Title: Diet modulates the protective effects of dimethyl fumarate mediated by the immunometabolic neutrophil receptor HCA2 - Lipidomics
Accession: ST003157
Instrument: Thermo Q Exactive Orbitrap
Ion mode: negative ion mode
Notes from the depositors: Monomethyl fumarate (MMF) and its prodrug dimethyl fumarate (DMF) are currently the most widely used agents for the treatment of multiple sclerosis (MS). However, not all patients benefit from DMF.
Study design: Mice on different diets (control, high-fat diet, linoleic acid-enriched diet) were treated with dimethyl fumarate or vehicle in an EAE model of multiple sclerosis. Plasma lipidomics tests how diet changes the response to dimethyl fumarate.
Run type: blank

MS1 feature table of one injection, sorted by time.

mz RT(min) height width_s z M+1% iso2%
718.445 29.68 1.9e4 19 - - -
760.862 29.68 1.9e4 18 - - -
1042.808 29.68 1.9e4 38 - - -
1215.803 29.70 3.7e4 89 - - -
1140.304 29.70 2.5e4 10 - - -
987.068 29.70 2.1e4 19 - - -
729.477 29.70 2.0e4 43 - - -
1098.866 29.72 2.0e4 43 - - -
970.338 29.72 2.0e4 16 - - -
699.480 29.72 1.9e4 15 - - -
497.168 29.75 2.6e4 386 - - -
783.105 29.75 2.0e4 39 - - -
808.881 29.75 1.9e4 36 - - -
860.566 29.77 1.9e4 10 - - -
740.894 29.77 1.8e4 22 - - -
1251.054 29.77 1.8e4 12 - - -
740.849 29.79 2.4e4 77 - - -
604.872 29.79 1.8e4 31 - - -
1134.794 29.81 3.5e4 22 - - -
1218.785 29.81 2.4e4 8 - - -
772.804 29.81 2.3e4 24 - - -
1138.786 29.81 2.3e4 18 - - -
646.941 29.81 2.3e4 46 - - -
937.839 29.81 2.2e4 20 - - -
838.080 29.81 2.1e4 20 - - -
1127.783 29.81 2.0e4 9 - - -
595.423 29.81 1.9e4 12 - - -
1223.027 29.83 2.2e4 15 - - -
684.747 29.83 2.0e4 19 - - -
783.837 29.83 2.0e4 27 - - -
836.887 29.83 1.9e4 24 - - -
634.889 29.86 3.3e4 57 - - -
566.901 29.86 3.1e4 20 - - -
702.877 29.86 2.7e4 20 - - -
753.853 29.86 2.1e4 38 - - -
883.648 29.86 1.8e4 18 - - -
766.921 29.86 1.8e4 12 - - -
856.799 29.88 1.9e4 20 - - -
435.894 29.88 1.8e4 31 - - -
910.677 29.90 2.3e4 51 - - -
840.790 29.90 2.1e4 15 - - -
579.873 29.90 1.9e4 19 - - -
569.854 29.90 1.7e4 13 - - -
1150.798 29.92 2.7e4 24 - - -
439.889 29.92 2.0e4 16 - - -
812.567 29.92 1.7e4 28 - - -
896.755 29.94 2.0e4 35 - - -
903.844 29.94 2.0e4 14 - - -
1109.028 29.94 1.8e4 11 - - -
770.092 29.94 1.8e4 14 - - -
793.838 29.97 2.7e4 20 - - -
1405.748 29.97 2.1e4 16 - - -
1106.804 29.97 2.1e4 19 - - -
812.603 29.99 2.5e4 53 - - -
1114.734 29.99 2.4e4 14 - - -
1540.722 30.01 2.9e4 53 - - -
1338.754 30.01 2.5e4 7 - - -
788.812 30.01 2.4e4 27 - - -
1002.809 30.04 2.8e4 259 - - -
1022.798 30.04 2.6e4 32 - - -
804.817 30.04 2.2e4 35 - - -
755.748 30.04 1.9e4 19 - - -
1250.707 30.04 1.8e4 24 - - -
864.919 30.04 1.8e4 20 - - -
799.554 30.06 4.5e4 91 - - -
735.460 30.06 2.6e4 92 - - -
473.091 30.06 2.3e4 27 - - -
1365.976 30.06 2.3e4 71 - - -
1070.795 30.06 2.2e4 61 - - -
778.494 30.06 2.2e4 11 - - -
330.963 30.06 2.2e4 94 - - -
1032.812 30.06 2.1e4 15 - - -
662.382 30.06 2.1e4 11 - - -
311.202 30.06 2.0e4 10 - - -
1138.788 30.06 2.0e4 7 - - -
928.680 30.06 1.8e4 22 - - -
1305.112 30.08 2.8e4 69 - - -
1156.929 30.08 2.4e4 18 - - -
669.368 30.08 2.3e4 40 - - -
718.445 30.08 2.1e4 24 - - -
1184.960 30.08 2.0e4 11 - - -
872.805 30.08 2.0e4 13 - - -
900.648 30.08 2.0e4 19 - - -
639.858 30.08 1.8e4 58 - - -
793.360 30.08 1.8e4 18 - - -
595.860 30.08 1.7e4 18 - - -
866.833 30.10 2.7e4 75 - - -
808.881 30.10 2.5e4 27 - - -
876.868 30.10 2.4e4 13 - - -
1432.782 30.10 2.2e4 12 - - -
1251.058 30.10 2.2e4 5 - - -
1218.782 30.13 2.5e4 12 - - -
480.954 30.13 2.4e4 43 - - -
1194.994 30.13 2.4e4 20 - - -
1206.768 30.13 2.3e4 21 - - -
971.835 30.13 2.1e4 15 - - -
1060.760 30.13 2.0e4 19 - - -
760.780 30.13 1.9e4 18 - - -
430.066 30.13 1.9e4 28 - - -
673.449 30.13 1.8e4 29 - - -
265.148 30.13 1.8e4 18 - - -
783.105 30.13 1.8e4 11 - - -
787.847 30.15 2.7e4 43 - - -
1082.810 30.15 2.7e4 55 - - -
923.823 30.15 2.4e4 19 - - -
908.779 30.17 2.6e4 50 - - -
1166.962 30.17 2.3e4 16 - - -
760.862 30.17 2.1e4 26 - - -
1268.054 30.17 1.8e4 9 - - -
1134.799 30.19 2.9e4 12 - - -
453.904 30.19 2.1e4 33 - - -
855.834 30.19 1.9e4 6 - - -
1260.740 30.19 1.9e4 10 - - -
1128.896 30.22 2.0e4 13 - - -
924.787 30.24 2.3e4 24 - - -
696.877 30.24 2.1e4 33 - - -
1042.809 30.24 2.0e4 9 - - -
604.919 30.24 2.0e4 20 - - -
647.861 30.24 1.8e4 24 - - -
1163.805 30.26 2.5e4 17 - - -
1211.993 30.26 2.4e4 35 - - -
772.803 30.26 2.1e4 74 - - -
770.864 30.26 1.8e4 13 - - -
970.827 30.28 2.8e4 45 - - -
780.878 30.28 2.3e4 68 - - -
1182.722 30.28 2.3e4 32 - - -
968.825 30.28 2.3e4 19 - - -
986.879 30.28 2.3e4 36 - - -
855.617 30.28 2.2e4 17 - - -
1130.784 30.28 2.0e4 15 - - -
1389.205 30.28 2.0e4 23 - - -
987.799 30.28 2.0e4 22 - - -
750.845 30.28 1.9e4 26 - - -
1032.811 30.28 1.8e4 10 - - -
673.744 30.30 2.6e4 26 - - -
380.921 30.30 2.2e4 9 - - -
1223.024 30.30 1.9e4 23 - - -
651.366 30.30 1.8e4 18 - - -
1008.783 30.32 2.2e4 20 - - -
1334.148 30.32 2.1e4 14 - - -
1098.803 30.32 2.0e4 18 - - -
326.188 30.35 2.5e4 272 - - -
646.941 30.35 2.1e4 27 - - -
723.434 30.35 2.1e4 10 - - -
1098.865 30.35 2.0e4 8 - - -
1138.926 30.35 2.0e4 7 - - -
1306.114 30.37 2.6e4 100 - - -
1554.737 30.37 2.2e4 18 - - -
439.102 30.37 2.0e4 27 - - -
739.867 30.37 2.0e4 10 - - -
1476.724 30.37 1.8e4 11 - - -
1124.766 30.40 2.6e4 56 - - -
569.855 30.40 2.2e4 12 - - -
1112.820 30.40 2.0e4 31 - - -
595.423 30.40 2.0e4 11 - - -
1218.782 30.40 1.9e4 14 - - -
634.889 30.40 1.8e4 16 - - -
435.894 30.40 1.8e4 70 - - -
565.801 30.40 1.8e4 27 - - -
788.812 30.40 1.7e4 8 - - -
804.817 30.42 2.9e4 16 - - -
810.862 30.42 2.5e4 130 - - -
453.927 30.42 2.5e4 227 - - -
452.151 30.42 2.2e4 90 - - -
1038.815 30.42 2.2e4 12 1 76 -
502.780 30.42 2.2e4 26 - - -
755.747 30.42 2.1e4 14 - - -
707.823 30.42 2.0e4 16 - - -
699.480 30.42 1.9e4 37 - - -
823.735 30.44 2.2e4 42 - - -
774.543 30.44 2.1e4 39 - - -
919.810 30.44 1.9e4 10 - - -
827.352 30.44 1.8e4 20 - - -
1267.054 30.44 1.8e4 9 - - -
692.792 30.46 3.0e4 31 - - -
848.865 30.46 2.4e4 29 - - -
636.828 30.46 2.3e4 100 - - -
987.068 30.46 2.1e4 55 - - -
812.567 30.46 1.8e4 8 - - -
976.847 30.49 2.3e4 20 - - -
883.648 30.49 1.8e4 23 - - -
715.849 30.51 2.0e4 45 - - -
812.603 30.53 2.2e4 23 - - -
479.803 30.53 2.2e4 26 - - -
760.779 30.53 2.1e4 24 - - -
757.507 30.53 1.8e4 12 - - -
684.747 30.55 2.7e4 57 - - -
695.403 30.55 2.7e4 73 - - -
469.781 30.55 2.4e4 46 - - -
662.381 30.55 2.4e4 16 - - -
473.091 30.55 2.3e4 20 - - -
924.787 30.55 2.3e4 11 - - -
861.826 30.55 2.2e4 20 - - -
778.493 30.55 2.1e4 30 - - -
380.885 30.55 2.1e4 26 - - -
744.493 30.55 1.9e4 20 - - -
876.867 30.55 1.9e4 13 - - -
896.756 30.58 2.0e4 9 - - -
671.882 30.58 2.0e4 18 - - -
1138.784 30.58 1.8e4 15 - - -
